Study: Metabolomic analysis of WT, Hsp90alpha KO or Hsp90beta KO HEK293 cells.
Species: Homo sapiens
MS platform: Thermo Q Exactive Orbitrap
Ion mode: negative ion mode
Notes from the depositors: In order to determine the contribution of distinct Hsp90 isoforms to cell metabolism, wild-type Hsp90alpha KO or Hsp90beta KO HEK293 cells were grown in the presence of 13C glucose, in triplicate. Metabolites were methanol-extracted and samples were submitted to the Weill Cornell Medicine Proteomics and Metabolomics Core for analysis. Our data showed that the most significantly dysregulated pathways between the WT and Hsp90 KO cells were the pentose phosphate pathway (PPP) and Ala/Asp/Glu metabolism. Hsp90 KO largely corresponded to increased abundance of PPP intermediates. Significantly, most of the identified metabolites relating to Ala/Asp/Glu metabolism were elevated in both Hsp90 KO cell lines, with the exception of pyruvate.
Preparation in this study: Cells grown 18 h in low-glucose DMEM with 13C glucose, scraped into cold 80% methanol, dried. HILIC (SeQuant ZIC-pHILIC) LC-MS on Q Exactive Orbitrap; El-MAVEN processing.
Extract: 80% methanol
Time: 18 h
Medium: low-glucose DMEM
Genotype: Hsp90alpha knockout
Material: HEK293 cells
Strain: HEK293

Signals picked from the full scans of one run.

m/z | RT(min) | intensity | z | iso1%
199.098 | 15.06 | 5.4e4 | - | -
216.919 | 15.06 | 3.4e4 | - | -
376.023 | 15.08 | 2.0e5 | - | -
292.923 | 15.08 | 1.0e5 | - | -
373.013 | 15.08 | 9.6e4 | 1 | 29
323.146 | 15.08 | 6.7e4 | - | -
375.019 | 15.08 | 4.3e4 | - | -
336.887 | 15.10 | 9.1e4 | - | -
205.036 | 15.10 | 5.8e4 | - | -
274.887 | 15.10 | 4.2e4 | - | -
461.958 | 15.10 | 4.1e4 | - | -
584.929 | 15.10 | 3.5e4 | - | -
464.968 | 15.12 | 1.3e5 | - | -
122.025 | 15.15 | 1.9e5 | - | -
412.882 | 15.15 | 6.4e4 | - | -
562.948 | 15.15 | 5.2e4 | - | -
486.950 | 15.15 | 4.2e4 | - | -
119.039 | 15.15 | 4.2e4 | - | -
134.943 | 15.15 | 4.0e4 | - | -
140.072 | 15.15 | 4.0e4 | - | -
187.508 | 15.15 | 3.8e4 | - | -
227.101 | 15.17 | 2.0e5 | - | -
146.095 | 15.17 | 6.8e4 | - | -
385.016 | 15.17 | 6.5e4 | - | -
363.071 | 15.17 | 6.3e4 | - | -
206.057 | 15.17 | 4.4e4 | - | -
434.864 | 15.17 | 4.1e4 | - | -
183.103 | 15.19 | 4.7e4 | - | -
372.009 | 15.19 | 4.7e4 | - | -
286.068 | 15.19 | 3.5e4 | - | -
176.936 | 15.21 | 3.6e5 | - | -
314.905 | 15.21 | 1.9e5 | - | -
164.035 | 15.21 | 6.7e4 | - | -
347.060 | 15.21 | 6.4e4 | - | -
304.079 | 15.23 | 4.4e5 | 1 | 11
265.057 | 15.23 | 3.5e5 | 1 | 10
444.070 | 15.23 | 1.4e5 | - | -
402.056 | 15.23 | 1.0e5 | - | -
520.065 | 15.23 | 5.0e4 | - | -
185.091 | 15.23 | 4.5e4 | - | -
241.060 | 15.23 | 3.3e4 | - | -
243.075 | 15.25 | 8.8e4 | - | -
203.057 | 15.25 | 6.5e4 | - | -
542.047 | 15.25 | 6.4e4 | - | -
145.104 | 15.25 | 5.5e4 | - | -
404.053 | 15.25 | 4.2e4 | - | -
326.061 | 15.25 | 3.8e4 | - | -
181.947 | 15.25 | 3.6e4 | - | -
307.080 | 15.27 | 5.2e4 | - | -
119.039 | 15.27 | 4.1e4 | - | -
195.041 | 15.27 | 3.4e4 | - | -
432.971 | 15.31 | 5.2e4 | - | -
215.982 | 15.31 | 4.2e4 | - | -
407.037 | 15.31 | 3.9e4 | - | -
119.031 | 15.33 | 4.6e4 | - | -
279.022 | 15.38 | 4.0e4 | - | -
464.098 | 15.40 | 2.1e5 | 1 | 19
119.031 | 15.40 | 3.9e4 | - | -
254.913 | 15.40 | 3.8e4 | - | -
470.118 | 15.40 | 3.6e4 | - | -
467.108 | 15.42 | 1.9e5 | - | -
543.966 | 15.42 | 1.7e5 | 1 | 19
303.992 | 15.42 | 1.2e5 | - | -
445.027 | 15.42 | 8.3e4 | - | -
386.033 | 15.42 | 7.5e4 | - | -
624.982 | 15.42 | 5.9e4 | - | -
548.982 | 15.44 | 1.4e5 | - | -
264.952 | 15.44 | 9.7e4 | - | -
641.950 | 15.44 | 9.2e4 | - | -
603.977 | 15.44 | 6.3e4 | - | -
446.031 | 15.44 | 5.4e4 | - | -
260.488 | 15.44 | 4.1e4 | - | -
218.006 | 15.44 | 3.8e4 | - | -
78.959 | 15.46 | 4.1e5 | - | -
525.997 | 15.46 | 1.8e5 | - | -
271.473 | 15.46 | 1.6e5 | 2 | 29
646.966 | 15.46 | 7.7e4 | - | -
619.965 | 15.46 | 5.9e4 | - | -
167.010 | 15.46 | 3.4e4 | - | -
447.034 | 15.48 | 3.8e5 | 1 | 19
524.994 | 15.48 | 2.7e5 | - | -
267.962 | 15.48 | 2.3e5 | - | -
301.483 | 15.48 | 1.5e5 | 2 | 43
608.994 | 15.48 | 4.3e4 | - | -
208.036 | 15.48 | 4.2e4 | - | -
546.975 | 15.48 | 3.5e4 | - | -
273.981 | 15.50 | 1.2e5 | 2 | 39
305.045 | 15.50 | 4.7e4 | - | -
273.002 | 15.50 | 4.3e4 | - | -
304.493 | 15.50 | 3.3e4 | - | -
130.061 | 15.52 | 9.2e4 | - | -
696.104 | 15.55 | 6.2e4 | - | -
91.029 | 15.55 | 3.5e4 | - | -
119.031 | 15.57 | 4.3e4 | - | -
94.030 | 15.59 | 8.3e4 | - | -
173.096 | 15.59 | 3.8e4 | - | -
155.002 | 15.61 | 3.9e5 | - | -
369.058 | 15.61 | 7.5e4 | - | -
701.121 | 15.61 | 5.0e4 | - | -
189.031 | 15.61 | 3.3e4 | - | -
